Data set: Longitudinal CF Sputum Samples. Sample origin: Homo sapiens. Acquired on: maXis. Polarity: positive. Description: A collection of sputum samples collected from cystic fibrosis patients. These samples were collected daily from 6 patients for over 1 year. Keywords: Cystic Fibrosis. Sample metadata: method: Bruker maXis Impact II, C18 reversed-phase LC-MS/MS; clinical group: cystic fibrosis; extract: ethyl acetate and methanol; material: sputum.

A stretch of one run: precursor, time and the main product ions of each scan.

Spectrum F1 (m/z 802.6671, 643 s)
strong (>30%): 184.0752
medium (5-30%): 623.4988 185.0762 747.4915 146.9840
weak (<5%): 799.6458 800.6351

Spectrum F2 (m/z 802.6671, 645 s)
strong (>30%): 184.0750
medium (5-30%): 623.5009 185.0795 747.4930 146.9844
weak (<5%): 802.6681 86.0977

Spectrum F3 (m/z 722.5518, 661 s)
strong (>30%): 184.0746 722.5540
medium (5-30%): 361.2750 185.0815 364.2599
weak (<5%): 583.5031 362.2728 186.0769

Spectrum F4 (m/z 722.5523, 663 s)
strong (>30%): 722.5546 184.0754
medium (5-30%): 361.2744 364.2612 185.0774
weak (<5%): 362.2788 279.2661 95.0892 131.0877 583.5019 203.1809 540.4764

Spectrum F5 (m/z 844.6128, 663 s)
strong (>30%): 184.0746
medium (5-30%): 844.6172 785.5417 787.5788 193.1983 784.5771 787.5421 627.5333 780.5538 783.5231 307.2896 781.5101 446.2995 142.0937

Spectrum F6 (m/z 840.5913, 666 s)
strong (>30%): 184.0758
medium (5-30%): 840.5984 781.5354 785.5438 781.5128 778.5530 657.5322 86.1021 186.0829 782.5156 653.5444 783.5211 148.9882 779.5552

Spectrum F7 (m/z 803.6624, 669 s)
strong (>30%): 184.0747 747.4901 623.5009 146.9844
medium (5-30%): 185.0777 361.2682 748.4922 601.5191 749.5022 164.0148 624.5016
weak (<5%): 86.1007 803.6700 186.0794

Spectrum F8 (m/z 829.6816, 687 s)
strong (>30%): 184.0742
medium (5-30%): 773.5023 649.5120 185.0776 146.9826 774.5032 651.5231
weak (<5%): 650.5216 827.5737 86.1036 310.3221 143.0567 627.5284 213.0509

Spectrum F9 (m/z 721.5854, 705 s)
strong (>30%): 184.0742
medium (5-30%): 361.2804 719.5775 279.2603 185.0802 85.1076 364.2597 186.0704 109.1023 721.5922 577.5201 269.2301 718.5708

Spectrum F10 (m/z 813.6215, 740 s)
strong (>30%): 184.0753
medium (5-30%): 757.5104 810.5954 146.9837 811.6018 751.5150 185.0799 752.5340 758.5206
weak (<5%): 633.5246 628.5379 750.5208 627.5309 634.5155

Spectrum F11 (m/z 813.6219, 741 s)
strong (>30%): 184.0744
medium (5-30%): 757.5148 810.5957 146.9845 811.6023 633.5187 185.0776
weak (<5%): 628.5356 751.5212 627.5220 208.0009 752.5269 605.5473

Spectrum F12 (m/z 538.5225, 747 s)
strong (>30%): 264.2672
medium (5-30%): 265.2756 282.2791 283.2819 252.2659 520.5308 137.0522 253.2737 351.2011
weak (<5%): 264.3199 123.1159 187.1653 211.1461 234.0868

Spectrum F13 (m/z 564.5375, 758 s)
strong (>30%): 264.2686 262.2574
medium (5-30%): 263.2558 283.2808 309.1799 265.2720 209.0779 262.2896 282.2764 280.2683 251.2637 264.3080 295.1502 139.1217

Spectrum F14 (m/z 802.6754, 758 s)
strong (>30%): 184.0760
medium (5-30%): 185.0795 623.5126 747.5029 800.5432 799.5418 146.9823 619.4877 203.1728 758.5280 362.2754 743.4775
weak (<5%): 361.2744 757.5219

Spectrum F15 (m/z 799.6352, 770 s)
strong (>30%): 184.0749
medium (5-30%): 185.0782 796.6165 164.0106 737.5448 795.6255 796.5212 736.5367 797.5240 797.5496 146.9836
weak (<5%): 797.6256 195.0037 591.5353

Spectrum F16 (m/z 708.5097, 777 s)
strong (>30%): 607.3929 184.0755 663.4548 551.3292 495.2650
medium (5-30%): 608.3978 552.3311 664.4554 439.2064 665.4665 553.3406 609.3945 256.1202 706.5054

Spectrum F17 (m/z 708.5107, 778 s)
strong (>30%): 551.3283 607.3898 663.4509 495.2664 184.0751 608.3917 552.3251
medium (5-30%): 664.4517 496.2692 609.3899 497.2714 553.3425 708.5204 439.1928

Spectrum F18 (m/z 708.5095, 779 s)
strong (>30%): 607.3918 663.4541 551.3280 495.2655 608.3953 664.4587
medium (5-30%): 184.0741 552.3332 496.2668 665.4546 609.3990 553.3300
weak (<5%): 439.2044 185.0775

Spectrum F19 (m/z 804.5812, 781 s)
strong (>30%): 184.0763 146.9835 749.4974 625.5195
medium (5-30%): 747.4899 185.0762 603.5320 624.5026 748.4906 120.9701 141.1040 750.5383 361.2891 144.1140

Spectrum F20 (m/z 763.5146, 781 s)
strong (>30%): 184.0748
medium (5-30%): 705.4778 101.0735 185.0772 760.5857 706.4835 146.9815
weak (<5%): 761.5847 559.5039

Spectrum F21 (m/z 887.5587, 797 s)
strong (>30%): 283.0174 184.0744 627.5353 887.5704 629.5527 628.5351 342.3164
medium (5-30%): 605.5481 630.5549 607.5687 631.5679 284.0210 339.2874 625.5274

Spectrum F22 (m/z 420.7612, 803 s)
strong (>30%): 335.1630 355.1930 353.1794
medium (5-30%): 184.0747 333.1472 195.9494 375.2119 163.0170 359.1608 240.1001 339.2313 337.1848 189.0060 351.1616

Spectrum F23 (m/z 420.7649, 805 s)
strong (>30%): 335.1664 355.1944 337.1772
medium (5-30%): 184.0725 353.1790 86.1029 163.0181 357.2267 240.1028 125.0027 336.1687 255.0652 356.2017 275.9550

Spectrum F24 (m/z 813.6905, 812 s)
strong (>30%): 184.0761
medium (5-30%): 627.5354 185.0810 596.6657 630.6185 163.1470 718.6135 264.2650 366.1529 630.5531 629.5616 791.9285 799.2373 215.1399

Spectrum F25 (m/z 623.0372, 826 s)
strong (>30%): 623.0341 540.0106 478.0813 443.3922 463.7513 464.9195 578.8443
medium (5-30%): 615.0884 204.9750 386.8732 349.9858 292.9194 417.3013 556.9902
